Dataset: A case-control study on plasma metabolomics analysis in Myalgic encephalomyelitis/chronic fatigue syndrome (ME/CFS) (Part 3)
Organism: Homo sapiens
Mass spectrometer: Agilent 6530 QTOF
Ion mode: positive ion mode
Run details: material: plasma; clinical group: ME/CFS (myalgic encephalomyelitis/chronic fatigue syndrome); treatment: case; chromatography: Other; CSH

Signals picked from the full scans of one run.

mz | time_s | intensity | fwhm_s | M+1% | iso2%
122.068 | 10 | 1.4e4 | 5 | - | -
122.066 | 20 | 1.4e4 | 7 | - | -
294.154 | 26 | 1.3e4 | 1 | - | -
122.056 | 26 | 1.4e4 | 3 | - | -
162.113 | 27 | 3.0e4 | 2 | - | -
301.143 | 27 | 1.6e4 | 3 | - | -
173.079 | 27 | 3.9e4 | 2 | - | -
217.104 | 27 | 3.5e4 | 2 | - | -
139.051 | 27 | 1.8e4 | 2 | - | -
195.122 | 28 | 7.5e4 | 3 | 10 | -
151.096 | 28 | 3.9e4 | 3 | - | -
168.122 | 28 | 1.6e4 | 3 | - | -
239.149 | 28 | 1.5e4 | 3 | - | -
128.143 | 29 | 1.8e4 | 2 | - | -
209.137 | 29 | 1.3e4 | 2 | - | -
203.138 | 29 | 1.3e4 | 3 | - | -
223.153 | 29 | 1.3e4 | 2 | - | -
270.217 | 30 | 1.7e4 | 3 | - | -
133.076 | 30 | 1.4e4 | 2 | - | -
217.153 | 30 | 4.6e4 | 2 | - | -
200.071 | 30 | 1.7e4 | 3 | - | -
200.164 | 31 | 1.2e4 | 4 | - | -
244.190 | 33 | 1.9e5 | 2 | 19 | -
226.180 | 33 | 1.0e5 | 2 | - | -
288.227 | 33 | 6.8e4 | 2 | 18 | -
207.158 | 33 | 3.7e4 | 2 | - | -
266.172 | 33 | 3.2e4 | 2 | 19 | -
331.294 | 33 | 2.9e4 | 2 | - | -
345.310 | 33 | 1.6e4 | 2 | - | -
214.179 | 33 | 2.5e4 | 3 | 16 | -
163.131 | 33 | 1.1e4 | 2 | - | -
314.231 | 34 | 1.1e4 | 2 | - | -
297.196 | 35 | 2.0e4 | 2 | - | -
228.195 | 36 | 1.3e5 | 3 | 18 | -
272.234 | 36 | 3.1e4 | 4 | 12 | -
315.298 | 36 | 1.2e4 | 3 | - | -
250.176 | 36 | 1.1e4 | 4 | - | -
453.366 | 40 | 1.4e4 | 2 | 35 | -
263.081 | 41 | 1.5e4 | 2 | - | -
286.143 | 42 | 7.2e4 | 3 | 22 | -
272.258 | 43 | 1.3e4 | 2 | 20 | -
122.062 | 45 | 1.5e4 | 16 | - | -
341.279 | 47 | 3.2e5 | 2 | 21 | 3
428.383 | 47 | 6.4e4 | 2 | 26 | 6
385.316 | 47 | 3.0e4 | 2 | 25 | 7
442.399 | 47 | 2.5e4 | 2 | - | -
300.147 | 48 | 1.2e4 | 11 | - | -
214.252 | 51 | 8.5e4 | 3 | 18 | -
331.218 | 54 | 1.8e4 | 3 | - | -
122.061 | 56 | 1.3e4 | 5 | - | -
468.307 | 60 | 1.5e4 | 3 | - | -
448.325 | 61 | 5.0e4 | 3 | 30 | 7
267.185 | 64 | 6.3e5 | 2 | 31 | -
269.196 | 64 | 3.9e4 | 3 | - | -
188.055 | 64 | 1.3e4 | 149 | - | -
422.372 | 66 | 2.5e4 | 3 | 33 | -
494.323 | 66 | 2.1e4 | 5 | 34 | -
286.273 | 68 | 3.5e5 | 3 | 22 | 3
268.262 | 68 | 6.4e4 | 3 | 23 | -
520.338 | 69 | 6.1e4 | 3 | 27 | -
364.269 | 69 | 2.0e4 | 3 | 19 | -
347.241 | 69 | 1.6e4 | 3 | - | -
568.339 | 70 | 3.3e4 | 3 | 32 | 8
482.322 | 73 | 1.5e4 | 3 | 25 | -
544.339 | 73 | 1.1e5 | 3 | 31 | 8
609.228 | 74 | 1.2e4 | 4 | 35 | 38
520.339 | 75 | 8.1e5 | 3 | 30 | 6
542.321 | 75 | 1.0e4 | 3 | - | -
247.226 | 78 | 2.3e4 | 2 | - | -
264.252 | 78 | 1.3e4 | 2 | - | -
308.278 | 78 | 1.7e4 | 2 | - | -
291.252 | 78 | 1.3e4 | 3 | - | -
466.292 | 81 | 3.6e4 | 3 | 28 | -
496.339 | 82 | 1.7e5 | 3 | 24 | 5
424.342 | 85 | 1.3e4 | 4 | 36 | 8
546.354 | 86 | 1.7e4 | 5 | 43 | -
122.065 | 86 | 1.2e4 | 9 | - | -
187.060 | 88 | 1.8e4 | 149 | - | -
496.338 | 90 | 2.3e6 | 3 | 28 | 5
991.670 | 90 | 5.2e4 | 2 | 53 | 19
518.321 | 90 | 4.6e4 | 3 | 30 | -
554.391 | 90 | 1.4e4 | 3 | - | -
122.056 | 90 | 1.1e4 | 2 | - | -
522.880 | 90 | 1.1e4 | 19 | - | -
522.354 | 90 | 5.2e4 | 3 | 28 | -
585.227 | 91 | 1.1e4 | 6 | - | -
122.065 | 96 | 1.1e4 | 6 | - | -
522.354 | 99 | 3.0e5 | 3 | 34 | 7
300.145 | 99 | 1.1e4 | 120 | - | -
400.341 | 101 | 1.5e4 | 4 | - | -
510.354 | 102 | 2.6e4 | 4 | - | -
480.343 | 102 | 1.3e4 | 3 | 30 | -
174.127 | 107 | 3.7e4 | 3 | 14 | -
510.355 | 111 | 3.7e5 | 4 | 31 | 6
426.356 | 111 | 2.2e4 | 3 | 29 | 11
122.067 | 125 | 1.4e4 | 4 | - | -
524.370 | 125 | 2.8e4 | 4 | 30 | -
122.060 | 134 | 1.4e4 | 5 | - | -
524.370 | 135 | 4.6e5 | 4 | 32 | 7
613.259 | 135 | 1.2e4 | 4 | 29 | 36
